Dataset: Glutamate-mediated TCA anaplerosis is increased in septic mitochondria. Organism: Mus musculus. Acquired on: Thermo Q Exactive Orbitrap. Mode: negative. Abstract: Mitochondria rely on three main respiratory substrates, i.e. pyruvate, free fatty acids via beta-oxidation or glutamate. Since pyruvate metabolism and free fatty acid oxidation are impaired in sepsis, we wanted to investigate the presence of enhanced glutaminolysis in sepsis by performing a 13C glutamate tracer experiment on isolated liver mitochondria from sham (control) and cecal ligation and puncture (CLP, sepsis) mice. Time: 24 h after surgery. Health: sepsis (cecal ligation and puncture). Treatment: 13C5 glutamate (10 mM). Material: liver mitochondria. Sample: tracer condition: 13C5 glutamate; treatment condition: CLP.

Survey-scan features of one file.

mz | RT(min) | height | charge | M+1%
223.021 | 10.86 | 2.1e6 | 1 | 8
142.020 | 10.87 | 1.1e6 | - | -
143.021 | 10.87 | 2.3e5 | - | -
263.013 | 10.90 | 2.6e5 | - | -
323.126 | 10.91 | 4.8e5 | 1 | 15
294.155 | 10.92 | 1.7e6 | - | -
388.156 | 10.93 | 2.5e5 | - | -
375.155 | 10.94 | 9.2e5 | - | -
345.011 | 10.94 | 3.7e5 | - | -
332.147 | 10.95 | 2.9e5 | - | -
246.056 | 10.98 | 2.9e5 | 1 | 14
344.183 | 10.99 | 2.9e5 | 1 | 15
330.168 | 10.99 | 2.6e5 | - | -
126.905 | 11.00 | 2.1e6 | - | -
230.177 | 11.00 | 5.7e5 | - | -
300.194 | 11.03 | 4.5e5 | 1 | 17
391.113 | 11.04 | 4.2e5 | 1 | 19
330.204 | 11.04 | 2.9e5 | - | -
331.092 | 11.05 | 4.7e5 | 1 | 17
314.127 | 11.06 | 9.9e5 | 1 | 10
229.150 | 11.06 | 2.4e5 | - | -
229.070 | 11.08 | 1.8e6 | 1 | 9
230.154 | 11.08 | 3.8e5 | - | -
229.151 | 11.08 | 2.9e5 | - | -
231.163 | 11.10 | 2.7e5 | - | -
355.186 | 11.13 | 6.2e5 | - | -
393.163 | 11.13 | 5.1e5 | 1 | 18
312.163 | 11.13 | 4.6e5 | - | -
307.167 | 11.13 | 2.3e5 | - | -
185.166 | 11.15 | 1.0e6 | 1 | 12
201.125 | 11.15 | 9.2e5 | - | -
311.160 | 11.16 | 3.2e6 | - | -
130.088 | 11.16 | 5.2e5 | - | -
327.118 | 11.17 | 8.3e5 | - | -
349.100 | 11.17 | 3.7e5 | 1 | 17
263.071 | 11.18 | 1.8e6 | 1 | 11
285.053 | 11.18 | 1.2e6 | 1 | 10
267.097 | 11.19 | 4.0e5 | - | -
231.161 | 11.19 | 2.3e5 | - | -
117.056 | 11.20 | 1.9e6 | - | -
119.035 | 11.20 | 5.8e5 | - | -
199.059 | 11.20 | 3.7e5 | - | -
299.069 | 11.21 | 8.4e5 | 1 | 12
270.168 | 11.24 | 3.2e5 | - | -
315.042 | 11.24 | 2.2e5 | - | -
126.905 | 11.25 | 3.8e6 | - | -
264.147 | 11.26 | 4.9e6 | 1 | 6
337.045 | 11.26 | 9.4e5 | 1 | 11
341.134 | 11.26 | 3.6e5 | 1 | 19
215.141 | 11.26 | 3.4e5 | - | -
281.113 | 11.27 | 9.5e5 | 1 | 14
363.116 | 11.27 | 2.6e5 | - | -
304.131 | 11.28 | 5.8e5 | 1 | 18
286.130 | 11.29 | 3.5e5 | - | -
721.436 | 11.30 | 2.2e5 | 1 | 34
94.030 | 11.31 | 1.3e6 | - | -
119.035 | 11.31 | 6.3e5 | - | -
362.052 | 11.32 | 8.1e5 | - | -
343.132 | 11.32 | 3.9e5 | - | -
263.124 | 11.35 | 2.8e5 | - | -
260.024 | 11.39 | 5.1e5 | - | -
219.045 | 11.41 | 6.8e5 | 1 | 8
260.072 | 11.41 | 4.6e5 | 1 | 10
346.163 | 11.43 | 3.0e5 | 1 | 16
105.044 | 11.45 | 2.3e5 | - | -
277.084 | 11.46 | 7.7e5 | 1 | 16
295.094 | 11.47 | 2.3e6 | 1 | 14
317.076 | 11.47 | 6.1e5 | 1 | 16
309.110 | 11.48 | 4.6e6 | 1 | 15
331.092 | 11.48 | 7.7e5 | 1 | 16
180.067 | 11.48 | 3.2e5 | - | -
296.185 | 11.53 | 4.3e5 | 1 | 17
151.063 | 11.62 | 1.6e6 | - | -
215.185 | 11.62 | 8.3e5 | - | -
234.135 | 11.62 | 3.7e5 | - | -
573.290 | 11.63 | 2.9e5 | 1 | 29
286.129 | 11.68 | 7.0e5 | - | -
317.126 | 11.68 | 3.8e5 | 1 | 16
370.199 | 11.68 | 2.9e5 | 1 | 18
263.144 | 11.69 | 3.5e5 | - | -
241.120 | 11.69 | 2.4e5 | - | -
215.141 | 11.70 | 6.2e5 | - | -
99.009 | 11.71 | 1.6e6 | 1 | 4
213.039 | 11.71 | 9.9e5 | 1 | 7
131.035 | 11.71 | 8.7e5 | 1 | 7
341.134 | 11.71 | 7.6e5 | 1 | 14
119.035 | 11.71 | 4.6e5 | - | -
363.116 | 11.71 | 4.5e5 | 1 | 19
281.113 | 11.73 | 1.8e6 | - | -
360.178 | 11.74 | 2.4e5 | 1 | 20
126.905 | 11.76 | 4.3e6 | - | -
110.976 | 11.76 | 1.3e6 | - | -
119.035 | 11.76 | 5.9e5 | - | -
346.151 | 11.77 | 2.8e5 | - | -
126.905 | 11.79 | 3.7e6 | - | -
396.161 | 11.79 | 2.9e5 | 1 | 25
189.034 | 11.81 | 3.0e5 | - | -
273.110 | 11.83 | 1.0e6 | 1 | 13
151.063 | 11.86 | 1.3e6 | - | -
199.059 | 11.87 | 4.7e5 | - | -
